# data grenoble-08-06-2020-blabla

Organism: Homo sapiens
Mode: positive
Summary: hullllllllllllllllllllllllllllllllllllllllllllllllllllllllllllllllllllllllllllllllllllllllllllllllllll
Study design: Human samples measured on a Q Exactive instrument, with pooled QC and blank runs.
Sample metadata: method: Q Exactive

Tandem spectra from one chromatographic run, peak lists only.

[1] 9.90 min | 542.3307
"55.056","609" "57.035","323" "67.056","1027" "69.072","669" "71.075","345" "81.072","967" "83.088","345" "86.098","2001" "95.088","781" "109.103","339" "146.984","3564" "337.279","1322" "483.256","311" "542.330","9999"

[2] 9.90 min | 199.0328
"55.936","1121" "74.098","1639" "78.999","1219" "97.010","2096" "106.994","4375" "125.005","9999" "128.953","2116" "135.948","646" "146.964","1954" "148.021","1182" "158.005","4680" "158.964","1273" "176.016","4128" "176.975","752"

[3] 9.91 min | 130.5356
"67.937","846" "78.999","994" "84.046","4863" "84.083","6225" "85.009","2805" "85.086","542" "88.006","578" "89.942","454" "93.039","513" "94.014","908" "97.010","9999" "108.025","2378" "120.026","4033" "125.963","656"

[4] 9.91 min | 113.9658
"58.067","627" "68.051","4658" "70.067","580" "72.046","794" "72.939","9999" "86.062","890" "86.073","4802" "90.950","4726" "91.003","2576" "96.047","569" "100.008","1390" "104.084","1221" "108.960","864" "113.966","2272"

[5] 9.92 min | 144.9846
"62.931","2339" "71.051","558" "99.046","2143" "121.968","9999" "127.041","688" "144.984","1660"

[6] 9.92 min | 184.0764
"56.944","1214" "60.082","873" "72.939","2451" "86.098","4746" "113.966","2575" "114.958","1024" "114.967","1451" "116.974","2169" "125.002","3442" "131.977","1168" "132.969","970" "132.978","959" "160.974","1194" "184.076","9999"

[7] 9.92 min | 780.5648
"60.083","888" "71.075","584" "81.072","386" "86.098","4802" "104.109","401" "125.002","2544" "146.984","1545" "184.076","9481" "780.565","9999"

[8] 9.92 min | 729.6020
"60.083","831" "86.098","3520" "104.109","500" "125.002","2192" "184.076","9999" "729.601","5756"

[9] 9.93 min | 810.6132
"60.083","888" "71.075","511" "86.098","4082" "125.002","2597" "184.076","9999" "810.612","6015"

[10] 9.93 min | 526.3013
"67.056","3767" "79.056","3100" "81.072","2102" "86.098","2505" "91.056","3781" "93.072","2890" "95.088","1404" "105.072","2219" "107.088","951" "117.072","1058" "119.088","1211" "131.087","1276" "385.279","9413" "526.295","9999"

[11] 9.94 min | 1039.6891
"60.083","779" "86.098","3159" "104.109","478" "125.002","1875" "184.076","9999" "1039.688","3991"

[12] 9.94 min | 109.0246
"77.003","760" "86.008","9999" "87.006","5922" "95.014","1274" "96.011","468" "98.016","1020" "109.025","565"

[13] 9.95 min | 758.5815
"60.083","825" "86.098","3659" "125.002","2309" "184.076","9999" "758.581","6601"

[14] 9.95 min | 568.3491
"60.083","861" "86.098","4255" "125.002","2524" "184.076","9999" "568.348","6489"

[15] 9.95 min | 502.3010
"55.056","1299" "67.056","3337" "69.072","1329" "79.056","2280" "81.072","2531" "86.098","3379" "91.056","2683" "93.072","2215" "95.088","1954" "105.072","1625" "119.088","1970" "133.103","893" "361.279","9999" "502.302","7392"

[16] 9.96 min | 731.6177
"60.083","807" "86.098","3659" "125.002","2315" "184.076","9999" "731.619","5322"

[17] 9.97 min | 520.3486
"60.083","700" "86.098","3337" "125.002","2303" "184.076","9999" "520.348","6191"

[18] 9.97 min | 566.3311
"67.056","763" "71.075","326" "79.056","562" "81.072","570" "86.098","2159" "91.056","705" "93.072","596" "95.088","515" "104.109","559" "105.072","469" "119.088","455" "146.984","3354" "507.257","309" "566.331","9999"

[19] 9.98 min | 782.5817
"60.083","877" "86.098","3740" "125.002","2434" "184.076","9999" "782.581","6806"

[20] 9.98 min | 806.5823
"60.083","901" "71.075","530" "86.098","4204" "125.002","2556" "184.076","9999" "806.581","6713"

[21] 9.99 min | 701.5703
"60.083","788" "86.098","3581" "125.002","2370" "184.076","9999" "701.570","4980"

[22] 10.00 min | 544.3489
"60.083","884" "86.098","3701" "104.109","518" "125.002","2378" "184.076","9999" "544.348","6757"

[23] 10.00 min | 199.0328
"55.936","685" "74.098","1587" "78.999","821" "97.010","2406" "100.078","435" "106.994","4284" "125.005","9999" "128.953","956" "130.010","594" "146.964","881" "148.021","1091" "158.005","4336" "158.964","433" "176.016","3552"

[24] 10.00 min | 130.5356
"56.051","637" "67.937","654" "76.003","426" "78.999","901" "84.046","4692" "84.083","6371" "85.009","2264" "88.006","652" "89.942","411" "94.014","721" "97.010","9999" "108.025","1684" "120.026","3427" "125.963","534"

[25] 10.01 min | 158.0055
"55.936","474" "78.999","1117" "97.010","4277" "106.994","2407" "120.026","592" "125.005","9999" "130.010","621" "148.021","1741"

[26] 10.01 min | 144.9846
"62.931","2408" "71.051","583" "99.046","2353" "103.958","495" "121.968","9999" "127.041","619" "144.984","1986"

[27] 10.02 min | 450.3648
"55.056","442" "60.083","1195" "67.056","1337" "69.072","466" "81.072","1422" "85.030","6825" "95.088","1183" "109.103","490" "144.104","293" "450.365","9999"

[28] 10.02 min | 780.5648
"60.083","732" "67.056","440" "71.075","640" "81.072","541" "86.098","4150" "95.088","405" "125.002","1963" "146.984","1867" "184.076","7958" "780.565","9999"

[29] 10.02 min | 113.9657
"68.051","4201" "70.067","410" "72.046","574" "72.939","9999" "86.062","522" "86.073","3922" "90.950","3533" "91.003","3565" "96.083","456" "100.008","910" "104.084","546" "108.960","663" "113.966","2402"

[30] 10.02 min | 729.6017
"60.083","876" "86.098","3737" "125.002","2287" "184.076","9999" "729.602","5078"

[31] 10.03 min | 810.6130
"60.083","893" "71.075","459" "86.098","3982" "125.002","2502" "184.076","9999" "810.613","6186"

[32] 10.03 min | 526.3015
"62.062","1143" "67.056","666" "79.056","590" "81.072","441" "91.056","769" "93.072","608" "98.986","328" "105.072","442" "117.072","261" "119.088","297" "131.088","333" "385.280","821" "508.290","1420" "526.301","9999"

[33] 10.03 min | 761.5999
"60.083","856" "86.098","3764" "87.102","657" "125.002","2519" "184.076","9999" "185.080","1742" "186.081","458" "761.597","6948"

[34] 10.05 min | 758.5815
"60.083","738" "86.098","3650" "125.002","2295" "184.076","9999" "758.581","6518"

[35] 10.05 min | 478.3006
"55.056","565" "62.062","1673" "67.056","1083" "69.072","595" "81.072","1282" "86.098","1649" "95.088","1081" "98.986","436" "125.002","429" "163.018","416" "306.284","522" "337.279","2499" "460.289","2261" "478.295","9999"

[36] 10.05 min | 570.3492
"58.067","1053" "59.075","1413" "60.083","1553" "71.075","476" "86.098","4582" "104.109","7987" "125.002","2413" "184.076","9999" "222.092","510" "256.098","702" "312.126","459" "412.215","464" "415.202","541" "570.349","9745"

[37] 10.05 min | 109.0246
"77.003","785" "86.008","9999" "87.006","4624" "95.014","1311" "96.011","693" "98.015","928" "109.025","455"

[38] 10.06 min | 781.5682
"60.083","698" "67.056","433" "71.075","599" "81.072","385" "86.098","4245" "87.102","438" "95.088","359" "125.002","2134" "146.984","1620" "184.076","8686" "185.080","1079" "781.567","9999"

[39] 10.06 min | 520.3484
"60.083","837" "86.098","3637" "104.109","467" "125.002","2154" "184.076","9999" "520.348","5659"

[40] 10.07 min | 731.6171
"60.083","796" "86.098","3549" "125.002","2234" "184.076","9999" "731.618","5351"

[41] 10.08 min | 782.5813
"60.083","994" "86.098","4123" "125.002","2634" "184.076","9999" "782.581","6791"

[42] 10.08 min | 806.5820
"60.083","914" "71.075","493" "86.098","4343" "125.002","2712" "184.076","9999" "806.581","7275"

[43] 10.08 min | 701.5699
"60.083","770" "86.098","3635" "125.002","2289" "184.076","9999" "701.570","5688"

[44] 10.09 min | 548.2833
"67.056","478" "79.056","318" "81.072","321" "91.056","317" "93.072","365" "120.968","648" "195.006","467" "214.993","1249" "242.988","796" "407.261","323" "425.273","461" "487.231","724" "505.240","1190" "548.283","9999"

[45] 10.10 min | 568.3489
"60.083","1523" "71.075","607" "86.098","4585" "98.986","315" "104.109","6630" "125.002","2325" "184.076","7275" "568.349","9999"

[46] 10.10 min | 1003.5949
"62.062","1196" "67.056","918" "79.056","726" "81.072","815" "91.056","900" "93.072","681" "95.088","621" "98.986","565" "105.072","583" "337.278","981" "478.300","3515" "502.300","6244" "526.301","9999" "1003.592","2481"

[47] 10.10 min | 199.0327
"55.936","604" "74.098","2395" "78.999","911" "97.010","2199" "106.994","3967" "125.005","9999" "128.953","1254" "130.010","569" "135.948","496" "146.964","1374" "148.021","1214" "158.005","4494" "158.964","842" "176.016","3962"

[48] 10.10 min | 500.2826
"67.056","490" "69.072","312" "81.072","448" "93.072","194" "95.088","456" "120.968","1311" "146.000","190" "176.995","228" "195.006","830" "337.279","1456" "377.273","390" "439.229","756" "457.239","2340" "500.282","9999"

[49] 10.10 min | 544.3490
"60.083","900" "86.098","3984" "104.109","1721" "125.002","2593" "184.076","9999" "214.993","831" "544.348","7758"

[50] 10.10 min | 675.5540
"60.083","878" "86.098","3752" "125.002","2502" "184.076","9999" "675.553","4682"

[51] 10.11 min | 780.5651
"60.083","879" "71.075","591" "86.098","4768" "125.002","2585" "146.984","1477" "184.076","9999" "780.565","9276"

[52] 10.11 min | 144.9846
"62.931","2425" "71.051","615" "99.046","2066" "103.957","450" "121.968","9999" "127.041","562" "144.984","1974"

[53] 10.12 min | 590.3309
"60.083","437" "67.056","306" "71.075","329" "79.056","252" "86.098","1698" "91.056","270" "104.109","6025" "146.984","1360" "531.257","1188" "590.331","9999"

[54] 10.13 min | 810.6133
"60.083","853" "71.075","490" "86.098","4043" "104.109","423" "125.002","2342" "184.076","9999" "810.612","6025"

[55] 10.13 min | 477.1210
"181.068","2478" "193.068","435" "209.063","3950" "221.062","676" "223.059","1188" "237.058","9999" "241.070","3886"

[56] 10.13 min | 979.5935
"62.062","945" "67.056","835" "81.072","726" "86.098","630" "91.056","543" "93.072","493" "95.087","586" "104.109","799" "119.088","477" "337.279","1290" "361.278","459" "478.300","5864" "502.300","9999" "979.596","2356"

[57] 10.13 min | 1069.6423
"60.083","1277" "71.075","465" "86.098","3586" "104.109","6830" "125.002","1759" "184.076","7743" "568.348","9999"

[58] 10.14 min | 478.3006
"55.056","633" "62.062","1350" "67.056","975" "69.071","633" "81.072","839" "86.098","707" "93.071","344" "95.087","774" "96.954","429" "98.986","338" "306.282","333" "337.278","3069" "460.289","2810" "478.297","9999"

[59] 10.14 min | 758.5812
"60.083","814" "86.098","3913" "125.002","2274" "184.076","9999" "758.580","6147"

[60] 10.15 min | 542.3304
"60.083","424" "67.056","306" "71.075","279" "81.072","319" "86.098","1660" "95.088","280" "104.109","6166" "146.984","1609" "337.279","486" "483.255","1733" "542.330","9999"

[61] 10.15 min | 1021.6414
"60.083","1236" "86.098","3430" "104.109","7909" "125.002","1636" "184.076","8925" "520.348","9999"

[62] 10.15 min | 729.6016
"60.083","837" "86.098","3427" "104.109","451" "125.002","2175" "184.076","9999" "729.601","5922"

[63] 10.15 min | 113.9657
"53.906","435" "58.067","831" "68.051","4822" "72.046","1626" "72.939","9999" "86.062","1394" "86.073","5597" "90.950","4564" "91.003","3201" "96.082","689" "100.008","903" "104.084","1044" "108.960","954" "113.966","1519"

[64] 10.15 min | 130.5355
"56.051","799" "67.937","653" "71.931","523" "78.999","1188" "84.046","7162" "84.083","9159" "85.009","3508" "93.039","736" "94.014","558" "97.010","9999" "108.025","2159" "120.026","3994" "125.963","563" "126.974","521"

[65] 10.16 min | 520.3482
"60.083","1421" "71.075","465" "86.098","4116" "104.109","6806" "125.002","2123" "184.076","7275" "520.348","9999"

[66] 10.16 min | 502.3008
"62.062","1304" "67.056","780" "79.056","541" "81.072","666" "86.098","1306" "91.056","727" "93.072","414" "95.087","373" "105.072","427" "119.088","571" "163.018","405" "361.278","856" "484.290","1745" "502.295","9999"

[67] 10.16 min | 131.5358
"86.062","502" "86.098","9999" "88.006","1926" "97.012","2137" "111.023","555"

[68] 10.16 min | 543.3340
"60.082","355" "67.056","273" "71.075","251" "81.072","250" "86.098","1424" "87.102","274" "104.109","5268" "105.112","986" "146.984","1431" "338.282","398" "483.255","232" "484.259","1545" "543.333","9999"

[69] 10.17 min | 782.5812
"60.083","902" "71.075","439" "86.098","3972" "125.002","2544" "184.076","9999" "782.581","6166"

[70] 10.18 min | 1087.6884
"60.083","1743" "71.075","549" "86.098","4416" "104.109","8432" "125.002","2280" "184.076","9999" "1087.689","7055"

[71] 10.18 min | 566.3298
"60.083","460" "71.075","307" "86.098","1835" "91.056","259" "104.109","6225" "146.984","1365" "507.256","1575" "566.331","9999"

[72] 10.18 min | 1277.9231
"60.083","998" "71.075","543" "86.098","3808" "104.109","2140" "125.002","2232" "184.076","9999" "1277.923","3569"

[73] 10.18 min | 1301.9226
"60.083","1028" "71.075","543" "86.098","3759" "98.986","410" "104.109","2274" "125.002","2397" "184.076","9999" "1301.923","3049"

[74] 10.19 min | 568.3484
"60.082","1476" "71.075","554" "86.098","4484" "104.109","6376" "125.002","2187" "184.076","6254" "568.348","9999"

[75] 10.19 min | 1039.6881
"60.083","1625" "71.075","505" "86.098","4672" "104.109","9130" "125.002","2257" "184.076","9999" "1039.688","7651"

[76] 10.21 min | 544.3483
"60.083","1576" "71.075","553" "86.098","4450" "104.109","7480" "125.002","2479" "184.076","8046" "544.348","9999"

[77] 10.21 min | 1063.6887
"60.083","1424" "71.075","556" "86.098","4685" "104.109","9198" "125.002","2199" "184.076","9999" "1063.688","6513"

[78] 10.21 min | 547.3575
"58.067","547" "60.083","1365" "71.075","967" "86.098","5956" "87.102","749" "104.109","9999" "105.112","1070" "125.002","1877" "163.019","499" "184.076","4262" "185.080","1072" "186.081","929" "335.171","1241" "502.337","1210"

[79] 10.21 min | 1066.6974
"60.083","1682" "71.075","777" "86.098","4599" "87.102","523" "104.109","9999" "105.112","1122" "125.002","1881" "184.076","7353" "185.080","1123" "186.081","556"

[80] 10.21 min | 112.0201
"79.999","446" "83.087","519" "88.006","807" "89.004","9999" "97.012","932" "98.009","8051" "100.013","1671" "101.013","435" "107.014","594" "112.020","1089"

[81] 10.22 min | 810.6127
"60.083","891" "71.075","413" "86.098","3969" "104.109","782" "125.002","2629" "184.076","9999" "810.612","5966"

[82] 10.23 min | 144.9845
"62.931","2323" "71.051","664" "99.046","2474" "103.958","565" "121.968","9999" "127.041","706" "144.985","1886"

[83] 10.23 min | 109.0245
"75.000","451" "77.003","1057" "78.000","445" "86.008","9999" "87.006","4985" "95.014","1324" "96.011","625" "98.015","1344" "109.025","728"

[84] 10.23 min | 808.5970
"60.083","1004" "71.075","467" "86.098","4284" "104.109","1333" "125.002","2539" "184.076","9999" "808.596","5605"

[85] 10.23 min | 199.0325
"55.936","643" "74.098","1649" "78.999","716" "97.010","2213" "100.078","617" "106.994","3332" "125.005","9999" "128.953","1177" "130.010","701" "146.964","1064" "148.021","1504" "158.005","4431" "158.964","629" "176.016","4065"

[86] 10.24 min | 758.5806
"60.083","886" "86.098","3947" "125.002","2502" "184.076","9999" "758.581","6269"

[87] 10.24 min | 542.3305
"60.083","359" "67.056","321" "71.075","245" "81.072","299" "86.098","1432" "95.087","247" "104.109","5937" "146.984","1531" "337.279","471" "483.256","1634" "542.330","9999"

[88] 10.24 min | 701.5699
"60.083","801" "86.098","3491" "125.002","2395" "184.076","9999" "701.570","5283"

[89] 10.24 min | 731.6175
"60.083","749" "86.098","3537" "104.109","437" "125.002","2297" "184.076","9999" "731.619","5068"

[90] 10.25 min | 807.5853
"60.083","897" "71.075","435" "86.098","4104" "87.102","486" "104.109","1555" "125.002","2658" "184.076","9999" "185.080","1128" "807.586","5888"

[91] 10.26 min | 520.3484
"60.083","1305" "71.075","446" "86.098","4118" "104.109","6879" "125.002","1993" "184.076","7480" "520.348","9999"
